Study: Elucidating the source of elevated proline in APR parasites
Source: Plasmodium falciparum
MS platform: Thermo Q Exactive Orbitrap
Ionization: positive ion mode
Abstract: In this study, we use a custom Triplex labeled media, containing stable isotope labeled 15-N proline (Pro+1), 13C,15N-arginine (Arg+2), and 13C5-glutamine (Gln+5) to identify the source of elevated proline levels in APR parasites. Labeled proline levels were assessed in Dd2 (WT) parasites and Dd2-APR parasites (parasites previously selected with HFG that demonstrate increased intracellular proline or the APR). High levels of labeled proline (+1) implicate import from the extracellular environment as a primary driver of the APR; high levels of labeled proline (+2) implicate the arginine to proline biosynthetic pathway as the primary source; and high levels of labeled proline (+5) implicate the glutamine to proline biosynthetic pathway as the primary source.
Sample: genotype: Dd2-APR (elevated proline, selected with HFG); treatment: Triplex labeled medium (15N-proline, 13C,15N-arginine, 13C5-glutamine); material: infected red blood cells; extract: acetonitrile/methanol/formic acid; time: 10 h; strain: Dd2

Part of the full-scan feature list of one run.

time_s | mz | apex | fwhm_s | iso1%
433 | 364.931 | 1.3e6 | 6 | -
433 | 70.540 | 9.0e5 | 6 | -
433 | 228.622 | 8.2e5 | 6 | -
433 | 770.852 | 7.0e6 | 5 | -
433 | 158.964 | 1.1e8 | 8 | 2
433 | 90.977 | 7.6e7 | 2 | -
433 | 185.115 | 1.3e6 | 8 | 14
433 | 144.982 | 1.2e6 | 1 | -
434 | 363.930 | 3.3e6 | 7 | -
434 | 236.072 | 1.6e6 | 8 | -
435 | 711.542 | 9.3e5 | 6 | 40
436 | 697.526 | 1.1e6 | 5 | -
438 | 90.977 | 4.6e7 | 2 | -
443 | 170.101 | 5.6e6 | 4 | 5
443 | 126.137 | 3.8e6 | 5 | 6
443 | 80.131 | 2.8e6 | 3 | 5
443 | 306.076 | 2.4e6 | 4 | 9
447 | 232.918 | 9.4e5 | 3 | -
447 | 254.900 | 9.1e5 | 3 | -
448 | 164.930 | 5.0e6 | 4 | -
448 | 284.889 | 9.8e5 | 2 | -
448 | 144.982 | 1.4e6 | 2 | 4
449 | 104.071 | 4.2e6 | 1 | -
449 | 87.044 | 2.1e6 | 1 | -
449 | 91.058 | 1.6e6 | 1 | -
449 | 142.948 | 4.7e6 | 4 | -
449 | 262.907 | 1.9e6 | 2 | -
449 | 382.866 | 1.1e6 | 2 | -
449 | 100.076 | 1.2e7 | 6 | -
450 | 104.071 | 6.8e6 | 3 | 5
450 | 108.084 | 5.2e6 | 3 | -
450 | 87.044 | 3.3e6 | 3 | 5
450 | 91.058 | 2.3e6 | 1 | -
450 | 90.074 | 1.9e6 | 3 | -
450 | 86.060 | 2.4e6 | 3 | 2
450 | 278.881 | 9.4e5 | 2 | -
450 | 180.904 | 2.6e6 | 3 | -
450 | 100.076 | 1.2e7 | 3 | 0
450 | 158.922 | 1.5e6 | 11 | -
451 | 179.983 | 9.2e5 | 2 | 6
452 | 196.878 | 5.9e6 | 7 | -
452 | 198.876 | 8.4e5 | 7 | -
453 | 214.850 | 3.1e6 | 5 | -
453 | 274.874 | 2.6e6 | 4 | 4
453 | 190.912 | 1.1e6 | 5 | -
453 | 176.894 | 9.6e5 | 6 | -
453 | 122.925 | 1.6e7 | 5 | 1
453 | 212.852 | 1.4e7 | 5 | -
453 | 206.886 | 6.5e6 | 4 | 2
453 | 174.896 | 6.4e6 | 5 | -
453 | 290.848 | 3.5e6 | 3 | 4
453 | 296.814 | 9.5e5 | 3 | -
453 | 280.840 | 8.1e5 | 5 | -
454 | 108.084 | 8.9e5 | 4 | -
454 | 228.989 | 1.1e6 | 3 | -
454 | 223.972 | 1.0e6 | 3 | 6
455 | 100.076 | 1.0e7 | 1 | -
455 | 130.050 | 1.7e6 | 4 | 7
455 | 153.077 | 3.9e6 | 4 | -
455 | 135.067 | 2.0e6 | 3 | -
455 | 148.061 | 3.4e6 | 4 | -
456 | 518.302 | 9.6e5 | 4 | 25
458 | 562.328 | 1.4e6 | 4 | 30
459 | 150.113 | 2.3e6 | 5 | 7
461 | 123.055 | 1.1e6 | 5 | 6
463 | 100.076 | 1.2e7 | 1 | -
464 | 100.076 | 1.2e7 | 2 | -
468 | 142.948 | 1.2e6 | 9 | -
468 | 164.930 | 1.0e6 | 9 | -
471 | 118.065 | 9.8e5 | 1 | -
471 | 330.073 | 1.2e6 | 3 | 13
471 | 308.091 | 3.9e6 | 4 | 13
471 | 132.066 | 3.4e6 | 4 | 7
471 | 410.411 | 1.2e6 | 4 | 27
471 | 348.071 | 1.5e6 | 10 | 14
471 | 313.108 | 1.1e6 | 4 | -
472 | 370.165 | 8.6e5 | 4 | 15
473 | 277.062 | 4.6e7 | 7 | 8
473 | 515.161 | 9.1e6 | 4 | -
473 | 479.199 | 4.2e6 | 4 | 24
473 | 263.084 | 2.8e6 | 6 | -
473 | 501.181 | 2.3e6 | 5 | -
473 | 517.158 | 1.4e6 | 4 | 23
473 | 739.283 | 1.2e6 | 4 | -
473 | 237.322 | 8.2e5 | 1 | -
473 | 299.044 | 1.3e6 | 8 | -
473 | 133.061 | 1.2e6 | 5 | -
473 | 239.106 | 3.0e8 | 5 | 8
473 | 261.088 | 5.8e7 | 6 | 8
473 | 477.205 | 5.2e7 | 4 | 19
473 | 499.187 | 3.1e7 | 5 | 19
473 | 737.286 | 7.9e6 | 4 | 31
473 | 240.105 | 1.7e6 | 5 | -
473 | 516.165 | 1.7e6 | 4 | -
473 | 521.169 | 1.3e6 | 6 | -
473 | 240.913 | 8.1e5 | 4 | -
473 | 237.319 | 8.1e5 | 3 | -
474 | 100.076 | 1.3e7 | 12 | 6
474 | 283.070 | 3.5e6 | 9 | -
474 | 384.395 | 1.4e6 | 4 | 27
